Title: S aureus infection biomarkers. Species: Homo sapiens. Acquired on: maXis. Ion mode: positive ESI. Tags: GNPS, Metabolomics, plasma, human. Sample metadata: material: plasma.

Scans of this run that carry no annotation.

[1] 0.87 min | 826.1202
622.0284 : 999, 188.0696 : 427, 623.0284 : 156, 205.0954 : 108, 189.0748 : 60, 146.0604 : 38

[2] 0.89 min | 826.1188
622.0289 : 999, 188.0701 : 427, 623.0315 : 160, 205.0962 : 87, 189.0730 : 51

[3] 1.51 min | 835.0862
622.0297 : 999, 214.0627 : 999, 197.0346 : 432, 216.0604 : 377, 151.0307 : 303, 196.0534 : 184, 623.0297 : 149, 198.0460 : 127, 215.0635 : 125, 179.0248 : 107, 199.0312 : 102, 153.0308 : 55, 155.0269 : 48, 540.0071 : 36, 152.0362 : 35, 309.0786 : 31

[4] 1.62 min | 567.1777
277.0868 : 999, 259.0725 : 391, 344.1266 : 185, 278.0858 : 159, 303.0678 : 130, 224.0593 : 81, 567.1716 : 77, 479.1986 : 74, 260.0750 : 70, 218.0471 : 68, 345.1325 : 56, 210.0425 : 53, 279.0804 : 47, 287.0989 : 46, 295.0921 : 46, 304.0707 : 44, 206.0555 : 40, 160.0257 : 39, 242.0710 : 38, 463.1697 : 38, 339.0981 : 36, 523.1845 : 34, 188.0378 : 32, 221.0518 : 32, 245.0823 : 32, 236.0533 : 32, 178.0343 : 31

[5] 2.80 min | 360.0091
261.1030 : 999, 318.1632 : 383, 301.1673 : 87, 205.0757 : 71, 267.1172 : 71, 316.1419 : 67, 221.0686 : 61, 219.0076 : 59, 243.9399 : 59, 301.1080 : 58, 219.0511 : 55, 262.1096 : 52, 236.0985 : 50, 200.0625 : 49, 191.1082 : 49, 273.0948 : 47

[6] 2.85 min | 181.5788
148.0555 : 999, 176.0490 : 684, 176.0152 : 639, 175.0311 : 586, 122.0393 : 563, 177.0450 : 503, 177.0214 : 490, 148.0206 : 469, 147.0328 : 421, 164.0474 : 416, 163.0297 : 381, 150.0330 : 370, 158.0391 : 359, 175.0689 : 334, 179.0591 : 319, 137.0261 : 316, 121.0310 : 296, 135.0145 : 278, 162.0348 : 264, 165.0458 : 253, 180.0339 : 246

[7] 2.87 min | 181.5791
148.0548 : 999, 148.0170 : 983, 175.0303 : 864, 147.0356 : 831, 122.0379 : 818, 176.0467 : 699, 163.0362 : 615, 176.0141 : 594, 165.0466 : 517, 162.0322 : 506, 177.0466 : 430, 121.0321 : 427, 175.0710 : 371, 149.0604 : 367, 150.0342 : 364, 164.0498 : 360, 178.0281 : 351, 135.0114 : 345, 179.0605 : 317, 177.0172 : 314

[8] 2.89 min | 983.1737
362.1504 : 999, 318.1609 : 294, 363.1533 : 228, 319.1653 : 49

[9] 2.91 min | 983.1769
362.1495 : 999, 318.1609 : 320, 363.1530 : 193, 319.1616 : 76

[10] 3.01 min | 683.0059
274.0905 : 999, 204.0856 : 595, 186.0759 : 581, 197.0419 : 407, 167.0318 : 401, 126.0546 : 360, 308.1716 : 258, 292.0994 : 252, 138.0535 : 248, 168.0648 : 240, 144.0656 : 234, 214.0717 : 190, 196.0598 : 189, 110.0731 : 182, 232.0794 : 180, 215.0582 : 177, 256.0816 : 175, 275.0935 : 171, 121.0279 : 157, 151.0366 : 156, 478.2402 : 151, 290.1590 : 142, 203.1011 : 140, 396.2627 : 134, 186.1236 : 122, 185.0910 : 90, 366.1362 : 90, 496.2495 : 88

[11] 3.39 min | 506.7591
129.1022 : 999, 213.0876 : 296, 226.1188 : 290, 240.1365 : 185, 215.1381 : 153, 84.0808 : 148, 244.1289 : 141, 209.0927 : 120, 120.0801 : 108, 260.1953 : 107, 216.1344 : 101, 201.0854 : 99, 102.0524 : 90, 104.0547 : 81, 173.0907 : 73, 344.1321 : 62, 130.1058 : 61, 197.1262 : 61, 139.0861 : 59, 258.1475 : 54, 243.1347 : 50, 86.0953 : 49, 347.2223 : 49, 198.1227 : 49, 241.1360 : 48, 185.0935 : 47, 373.1710 : 46, 245.1338 : 43

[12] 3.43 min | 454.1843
278.1521 : 999, 247.1093 : 543, 207.0792 : 273, 221.0955 : 191, 232.0882 : 188, 279.1566 : 185, 248.1128 : 132, 229.1009 : 90, 235.1119 : 71, 208.0814 : 52, 219.1157 : 42, 231.0783 : 40, 222.0947 : 36, 233.0920 : 35, 230.1067 : 31

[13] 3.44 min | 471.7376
296.1495 : 999, 324.1446 : 934, 110.0706 : 880, 306.1192 : 508, 159.0897 : 463, 435.1776 : 260, 132.1007 : 239, 297.1538 : 238, 86.0963 : 193, 453.1909 : 185, 325.1487 : 181, 216.1030 : 176, 165.0770 : 157, 169.0747 : 155, 195.0871 : 148, 307.1208 : 122, 279.1235 : 122, 173.1298 : 121, 316.1286 : 111, 130.0641 : 105, 288.1340 : 102, 251.1286 : 100, 288.1095 : 97, 436.1802 : 95, 245.1879 : 77, 225.1012 : 75, 385.1479 : 67, 152.0802 : 66

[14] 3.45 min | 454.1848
278.1537 : 999, 247.1115 : 523, 221.0953 : 343, 232.0886 : 218, 207.0823 : 196, 229.0999 : 163, 279.1576 : 128, 235.1083 : 79, 248.1168 : 73, 236.1205 : 64, 231.0772 : 61, 233.0932 : 60, 222.0977 : 59, 195.1113 : 55, 204.0912 : 53, 220.1158 : 50, 176.0734 : 47, 210.0905 : 43, 227.1006 : 40, 193.0998 : 39, 230.1100 : 38

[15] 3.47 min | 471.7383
296.1499 : 999, 324.1427 : 741, 110.0713 : 730, 159.0903 : 501, 306.1197 : 428, 293.1722 : 319, 297.1521 : 245, 435.1763 : 220, 165.0756 : 205, 86.0954 : 201, 195.0855 : 200, 251.1263 : 191, 453.1900 : 191, 130.0641 : 165, 325.1461 : 141, 132.1003 : 137, 292.1699 : 137, 170.0608 : 134, 169.0757 : 131, 173.1290 : 131, 216.1060 : 129, 307.1207 : 118, 288.1085 : 112, 228.0990 : 108, 160.0918 : 102, 385.1537 : 88, 436.1734 : 87, 248.1167 : 83

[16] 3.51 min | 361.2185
261.1025 : 999, 361.2189 : 964, 318.1602 : 619, 262.1061 : 122, 316.1435 : 108, 221.0700 : 93, 319.1613 : 91, 219.0581 : 85, 194.0291 : 60, 221.0529 : 57, 233.0816 : 55, 151.0299 : 53, 277.1091 : 51, 245.0672 : 48, 241.0975 : 48, 276.9641 : 43, 165.0849 : 42, 302.1295 : 41

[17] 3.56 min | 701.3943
701.3935 : 999, 644.0161 : 240, 389.1564 : 33, 149.0312 : 32, 602.0099 : 32, 129.1026 : 30

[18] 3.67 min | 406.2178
277.0918 : 999, 251.0789 : 840, 233.0727 : 772, 130.0675 : 761, 321.1178 : 738, 207.0508 : 715, 379.2513 : 636, 159.0948 : 607, 339.2264 : 579, 95.0864 : 573, 181.0374 : 545, 403.7164 : 522, 242.2001 : 511, 161.0619 : 494, 201.1080 : 488, 283.0988 : 471, 337.2004 : 471, 110.0718 : 466, 331.1377 : 460, 129.1014 : 437, 217.0982 : 437

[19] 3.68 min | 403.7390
251.0820 : 999, 277.0953 : 627, 207.0525 : 361, 89.0599 : 359, 233.0751 : 333, 187.0870 : 298, 159.0975 : 274, 177.1159 : 274, 303.1100 : 261, 133.0831 : 248, 321.1192 : 248, 163.0262 : 237, 196.0811 : 213, 316.0936 : 211, 283.1403 : 192, 249.0991 : 189, 174.0642 : 187, 325.0320 : 187, 262.1115 : 183, 125.0938 : 178, 217.1058 : 178, 97.0775 : 176, 221.0845 : 172

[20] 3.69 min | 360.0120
261.1036 : 999, 318.1584 : 335, 262.1131 : 85, 221.0767 : 83, 299.1425 : 82, 186.1031 : 81, 145.1013 : 65, 316.1423 : 64, 247.0844 : 59, 185.0671 : 56, 133.0899 : 55, 81.0706 : 54, 113.0305 : 53

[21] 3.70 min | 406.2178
228.0685 : 999, 200.0372 : 870, 148.0871 : 554, 271.1098 : 123, 147.0811 : 87, 186.0223 : 36

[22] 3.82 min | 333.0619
241.0973 : 999, 226.0741 : 436, 213.1024 : 228, 240.0902 : 223, 255.1121 : 187, 283.1086 : 184, 227.1179 : 165, 198.0824 : 131, 242.1001 : 126, 229.0991 : 119, 227.0774 : 113, 212.0966 : 106, 225.0658 : 56, 256.1166 : 48, 210.0935 : 44, 214.1085 : 44, 199.0852 : 41, 284.1098 : 34, 211.0875 : 32

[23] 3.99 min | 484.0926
291.0318 : 999, 158.9760 : 500, 293.0325 : 409, 145.0649 : 361, 160.9714 : 318, 107.0491 : 119, 198.9887 : 81, 196.9939 : 76, 292.0282 : 69, 294.0311 : 66, 113.0229 : 53, 85.0289 : 51, 117.0698 : 46, 136.0784 : 44, 161.9735 : 41, 140.9919 : 39, 400.0452 : 37, 146.0681 : 37

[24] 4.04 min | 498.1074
291.0326 : 999, 293.0310 : 478, 158.9757 : 470, 160.9729 : 176, 145.0642 : 153, 292.0366 : 122, 141.0168 : 104, 107.0486 : 63, 294.0329 : 60, 196.9922 : 58, 198.9866 : 55

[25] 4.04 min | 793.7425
213.0868 : 999, 284.1228 : 449, 339.2032 : 345, 514.1776 : 322, 183.1486 : 272, 211.1439 : 266, 764.4235 : 254, 763.9277 : 244, 443.1429 : 143, 298.1745 : 123, 197.1276 : 120, 185.0912 : 110, 214.0900 : 109, 764.9287 : 105, 185.0561 : 104, 230.1126 : 96, 203.0673 : 95, 231.0621 : 94, 328.1159 : 94, 425.1278 : 94, 169.1325 : 81, 515.1808 : 67, 340.2036 : 67, 228.1718 : 65, 622.3194 : 62, 494.2614 : 60, 169.0985 : 59, 285.1282 : 57

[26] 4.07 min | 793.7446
213.0849 : 999, 284.1203 : 631, 339.2020 : 352, 514.1742 : 269, 211.1424 : 227, 203.0646 : 224, 183.1420 : 213, 443.1388 : 202, 425.1302 : 174, 185.0912 : 158, 231.0581 : 153, 764.4307 : 150, 101.0671 : 134, 763.9307 : 130, 214.0876 : 125, 340.2054 : 120, 230.1069 : 118, 242.1491 : 111, 141.1017 : 105, 515.1769 : 99, 185.0541 : 97, 197.1283 : 94, 622.3256 : 87, 310.0956 : 87, 764.9427 : 86, 228.1692 : 84, 256.1281 : 77, 238.1235 : 72

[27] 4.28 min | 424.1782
126.0362 : 999, 172.0435 : 864, 129.0699 : 197, 100.0220 : 176, 190.0529 : 175, 171.1166 : 123, 128.0295 : 94, 189.1258 : 93, 143.0861 : 76, 172.1225 : 68, 173.0464 : 68, 127.0402 : 62, 331.2186 : 48, 107.0480 : 47, 174.0410 : 46, 144.0449 : 45, 117.0607 : 44, 131.0050 : 42, 257.0770 : 41, 191.1394 : 40, 146.0275 : 39, 93.0557 : 35, 118.8676 : 35, 256.9351 : 35, 107.0287 : 34, 162.1256 : 33, 266.9651 : 32, 332.2206 : 32

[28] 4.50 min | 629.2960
255.1126 : 999, 315.1345 : 452, 315.1672 : 292, 299.1343 : 261, 314.1598 : 213, 283.1071 : 207, 224.1074 : 170, 313.1531 : 128, 256.1118 : 121, 227.1160 : 108, 267.1117 : 100, 291.0343 : 85, 329.1473 : 79, 255.0680 : 76, 407.1596 : 74, 202.0843 : 62, 225.1056 : 55, 239.1241 : 51, 375.1320 : 50, 316.1321 : 49, 226.1615 : 47, 241.1361 : 46, 284.1078 : 46, 440.1843 : 45, 327.1273 : 45, 285.1343 : 44, 571.2562 : 43, 298.1455 : 43

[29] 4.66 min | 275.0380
158.9758 : 999, 160.9731 : 616, 159.9776 : 165, 122.9985 : 48, 129.0655 : 45, 167.0199 : 41, 128.0589 : 39, 162.0234 : 31

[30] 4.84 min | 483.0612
247.0070 : 999, 212.0383 : 729, 249.0049 : 459, 261.0226 : 397, 263.0188 : 209, 214.0360 : 153, 226.0526 : 150, 248.0098 : 129, 213.0411 : 109, 289.0175 : 72, 141.0168 : 68, 262.0240 : 63, 115.0545 : 52, 250.0075 : 50, 307.0292 : 38, 228.0480 : 34, 291.0143 : 34

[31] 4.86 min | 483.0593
247.0070 : 999, 261.0231 : 592, 212.0375 : 545, 249.0044 : 394, 263.0202 : 300, 226.0559 : 298, 158.9743 : 227, 141.0190 : 180, 248.0100 : 164, 214.0336 : 160, 115.0566 : 131, 275.0423 : 95, 213.0394 : 92, 227.0537 : 90, 160.9684 : 77, 109.0955 : 70, 262.0318 : 69, 159.1172 : 68, 276.0398 : 61, 254.0481 : 53, 262.9799 : 53, 159.9709 : 52, 117.0901 : 48, 142.9413 : 48, 310.0325 : 48

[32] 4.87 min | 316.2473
85.0282 : 999, 194.1171 : 371, 144.1013 : 308, 316.2487 : 301, 257.1748 : 142, 162.0910 : 91, 120.0802 : 76, 155.1416 : 61, 121.0883 : 46, 129.0781 : 45, 145.1012 : 37, 299.1359 : 36, 86.0256 : 36

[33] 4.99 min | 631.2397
345.1418 : 999, 381.3152 : 361, 346.1465 : 195, 227.0834 : 121, 299.1317 : 100, 452.2459 : 100, 213.1014 : 76, 241.0935 : 73, 327.1324 : 63, 345.0525 : 63, 550.2039 : 58, 557.2968 : 54, 382.3181 : 53, 255.1133 : 52, 572.1959 : 51, 317.1468 : 50, 399.3109 : 48, 456.3650 : 48, 470.2644 : 45, 454.2176 : 43

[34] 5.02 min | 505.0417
249.0050 : 999, 212.0377 : 644, 263.0185 : 636, 329.0070 : 510, 247.0078 : 344, 261.0244 : 330, 331.0086 : 278, 250.0086 : 275, 250.9999 : 224, 503.3215 : 222, 214.0317 : 208, 380.9984 : 199, 265.0158 : 176, 364.9814 : 160, 505.0416 : 156, 346.9761 : 148, 344.9731 : 143, 226.0517 : 130, 330.0148 : 125, 264.0163 : 118, 262.0297 : 114, 382.9938 : 114, 401.0060 : 102, 400.0047 : 101, 332.0053 : 97, 213.0409 : 94, 228.0494 : 87, 362.9879 : 82

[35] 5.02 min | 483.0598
247.0071 : 999, 212.0380 : 678, 261.0224 : 631, 249.0043 : 498, 263.0200 : 320, 226.0533 : 218, 214.0361 : 177, 248.0107 : 143, 289.0173 : 118, 213.0405 : 97, 262.0246 : 88, 291.0150 : 66, 228.0506 : 56, 115.0532 : 51, 307.0271 : 49, 250.0058 : 42, 227.0572 : 38, 141.0167 : 37, 254.0485 : 36

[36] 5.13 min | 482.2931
162.1134 : 999, 247.0064 : 183, 212.0418 : 175, 208.0714 : 130, 339.2689 : 125, 261.0218 : 119, 249.0061 : 117, 304.0144 : 107, 126.0190 : 106, 231.1765 : 94, 161.1291 : 91, 211.1567 : 77, 248.0059 : 77, 259.0040 : 77, 201.1234 : 74, 142.9378 : 69, 158.9745 : 67, 254.0425 : 65, 107.0169 : 63, 177.1318 : 62, 239.1815 : 61, 329.0207 : 61, 203.1781 : 59, 97.0877 : 56, 464.2690 : 55, 147.1178 : 53

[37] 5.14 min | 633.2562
299.1388 : 999, 301.1180 : 506, 283.1075 : 435, 255.1096 : 349, 315.1291 : 248, 284.1117 : 245, 633.2531 : 239, 317.1124 : 193, 300.1449 : 132, 241.0966 : 125, 302.1174 : 121, 256.1154 : 120, 443.1462 : 95, 425.1394 : 91, 427.1468 : 90, 285.1280 : 89, 207.1122 : 83, 191.1185 : 78, 316.1289 : 74, 190.0824 : 70, 217.0942 : 66, 411.1505 : 64, 190.1026 : 63, 205.0953 : 63, 188.0987 : 61, 312.1030 : 61, 538.2452 : 56, 345.1084 : 55

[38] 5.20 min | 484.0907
158.9757 : 999, 160.9735 : 567, 275.0381 : 422, 277.0369 : 195, 129.0697 : 178, 276.0404 : 84, 159.9779 : 65, 141.0179 : 50, 278.0351 : 30

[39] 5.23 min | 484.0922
158.9764 : 999, 160.9727 : 534, 275.0375 : 287, 129.0687 : 191, 277.0355 : 150, 159.9781 : 84, 276.0427 : 73, 141.0172 : 41

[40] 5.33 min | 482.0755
306.0434 : 999, 158.9761 : 824, 308.0402 : 391, 160.9742 : 344, 288.0351 : 235, 142.0651 : 175, 307.0478 : 170, 253.0637 : 123, 160.0757 : 121, 290.0238 : 87, 162.1090 : 76, 309.0398 : 71, 120.0478 : 70, 159.9791 : 64, 161.9807 : 55, 252.0595 : 49, 178.0162 : 47, 92.0465 : 44, 306.0004 : 42, 116.0504 : 41, 289.0290 : 40, 291.0359 : 36, 239.0462 : 35, 261.9999 : 35, 141.0106 : 32, 255.0620 : 32, 261.0213 : 31, 140.0684 : 30

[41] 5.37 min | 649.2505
299.1391 : 999, 445.1960 : 246, 300.1410 : 117, 326.1229 : 99, 446.1971 : 67, 315.1646 : 65, 371.1422 : 54, 302.1658 : 46, 313.1622 : 44, 427.1804 : 41, 255.1120 : 40, 271.1112 : 39, 301.1229 : 37, 302.1244 : 36, 271.1439 : 34, 272.1272 : 34, 327.1329 : 34, 188.0669 : 32, 303.1611 : 32, 297.1195 : 32, 210.0958 : 31, 283.1057 : 31, 199.1118 : 31

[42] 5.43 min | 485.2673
162.1122 : 999, 165.0928 : 121, 158.9724 : 112, 324.1653 : 88, 426.1917 : 78, 163.1159 : 76, 149.1305 : 66, 288.9947 : 55

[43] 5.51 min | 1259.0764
416.2141 : 999, 248.1256 : 390, 440.2140 : 247, 417.2162 : 207, 147.0759 : 197, 270.1434 : 179, 398.2026 : 174, 136.0744 : 131, 230.1127 : 128, 169.0969 : 116, 120.0813 : 96, 702.3416 : 81, 526.2625 : 67, 319.1599 : 65, 249.1313 : 63, 544.2675 : 59, 283.1414 : 51, 498.2286 : 49, 231.0978 : 45, 643.8034 : 45, 271.1519 : 45, 252.1302 : 44, 418.2194 : 42, 381.1714 : 41, 216.0988 : 41, 287.1483 : 40, 441.2207 : 39, 376.1872 : 38

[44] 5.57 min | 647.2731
299.1382 : 999, 647.2714 : 237, 300.1415 : 205, 301.1168 : 114, 441.1637 : 113, 443.1798 : 101, 190.0836 : 101, 327.1360 : 85, 255.1097 : 82, 205.0978 : 68, 286.1312 : 54, 329.1477 : 52, 285.1210 : 43, 331.1274 : 40, 283.1077 : 38, 271.1416 : 38, 207.1122 : 37, 515.2330 : 36, 271.1080 : 34, 326.1231 : 32, 413.1673 : 32, 229.0963 : 30

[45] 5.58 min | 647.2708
299.1380 : 999, 300.1421 : 233, 647.2716 : 196, 441.1649 : 123, 255.1131 : 106, 301.1174 : 97, 190.0850 : 94, 327.1307 : 92, 205.0971 : 85, 443.1809 : 84, 285.1222 : 49, 286.1314 : 49, 413.1698 : 45, 207.1114 : 45, 271.1087 : 44, 331.1279 : 40, 442.1678 : 38, 329.1482 : 38, 287.1335 : 36, 283.1072 : 36, 271.1418 : 35, 326.1278 : 35

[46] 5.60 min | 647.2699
299.1380 : 999, 300.1432 : 188, 647.2690 : 175, 443.1801 : 107, 441.1656 : 103, 301.1189 : 88, 327.1319 : 86, 255.1137 : 85, 190.0861 : 65, 286.1309 : 60, 329.1471 : 58, 413.1699 : 56, 205.0953 : 50, 313.1530 : 44, 271.1079 : 37, 442.1688 : 34, 444.1838 : 33, 331.1305 : 32, 326.1262 : 31, 285.1198 : 30, 328.1385 : 30

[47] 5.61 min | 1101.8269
416.2134 : 999, 136.0755 : 370, 248.1247 : 355, 120.0807 : 355, 398.2039 : 276, 440.2132 : 194, 417.2147 : 177, 270.1457 : 167, 147.0768 : 147, 702.3436 : 146, 216.0989 : 137, 230.1145 : 122, 169.0985 : 112, 229.1165 : 100, 283.1435 : 90, 556.2651 : 84, 201.1215 : 81, 418.2203 : 80, 703.3442 : 80, 223.1058 : 77, 526.2567 : 72, 311.1385 : 71, 234.1258 : 66, 319.1603 : 64, 311.1693 : 62, 594.2655 : 62, 379.1662 : 60, 643.7949 : 60

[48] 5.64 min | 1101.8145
416.2135 : 999, 248.1225 : 451, 136.0739 : 312, 120.0798 : 290, 440.2096 : 276, 147.0766 : 194, 398.2000 : 156, 702.3409 : 144, 417.2170 : 124, 270.1442 : 117, 169.0965 : 112, 815.4268 : 85, 216.0964 : 84, 643.7921 : 82, 129.0997 : 73, 645.3157 : 65, 230.1153 : 65, 101.0682 : 64, 441.2179 : 63, 130.0500 : 62, 526.2577 : 62, 544.2664 : 61, 219.1509 : 61, 703.3464 : 60, 684.3270 : 59, 311.1691 : 59, 529.2536 : 57, 249.1297 : 56

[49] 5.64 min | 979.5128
416.2141 : 999, 120.0804 : 840, 248.1240 : 664, 136.0750 : 364, 129.1008 : 308, 201.1223 : 284, 270.1442 : 270, 216.0968 : 259, 147.0746 : 254, 230.1159 : 248, 417.2117 : 229, 398.2030 : 217, 173.1267 : 208, 440.2072 : 206, 101.0685 : 199, 251.0981 : 142, 301.1501 : 110, 705.3554 : 109, 297.1553 : 108, 311.1380 : 108, 165.0999 : 106, 207.1120 : 106, 529.2589 : 106, 212.1045 : 103, 606.2858 : 103, 284.1502 : 102, 702.3290 : 99, 382.1761 : 93

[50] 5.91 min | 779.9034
184.0724 : 999, 146.9811 : 294, 159.0904 : 188, 120.0802 : 176, 597.4847 : 136, 110.0687 : 130, 575.4995 : 96, 721.4846 : 95, 136.0761 : 90, 227.0992 : 74, 598.4797 : 73, 201.1211 : 66, 722.4902 : 60, 207.1107 : 56, 141.0629 : 55, 160.0920 : 53, 226.0863 : 52, 607.2908 : 49, 134.0698 : 47, 723.4901 : 45, 225.0984 : 45, 502.3224 : 45, 245.1393 : 38, 626.3147 : 38, 103.0573 : 37, 271.1204 : 37, 185.0813 : 36, 121.0868 : 36

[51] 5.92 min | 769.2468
184.0730 : 999, 207.1132 : 983, 120.0788 : 679, 159.0896 : 350, 235.1063 : 309, 129.1028 : 254, 110.0715 : 242, 310.1766 : 150, 86.0960 : 147, 173.0904 : 138, 130.0669 : 136, 136.0762 : 135, 236.1057 : 127, 121.0831 : 120, 285.1378 : 103, 208.1184 : 99, 227.0683 : 98, 217.0927 : 97, 182.0809 : 95, 216.0905 : 94, 132.0875 : 90, 141.0615 : 87, 102.0551 : 84, 184.0275 : 81, 155.0756 : 79, 478.3173 : 79, 160.0919 : 78, 296.0891 : 77
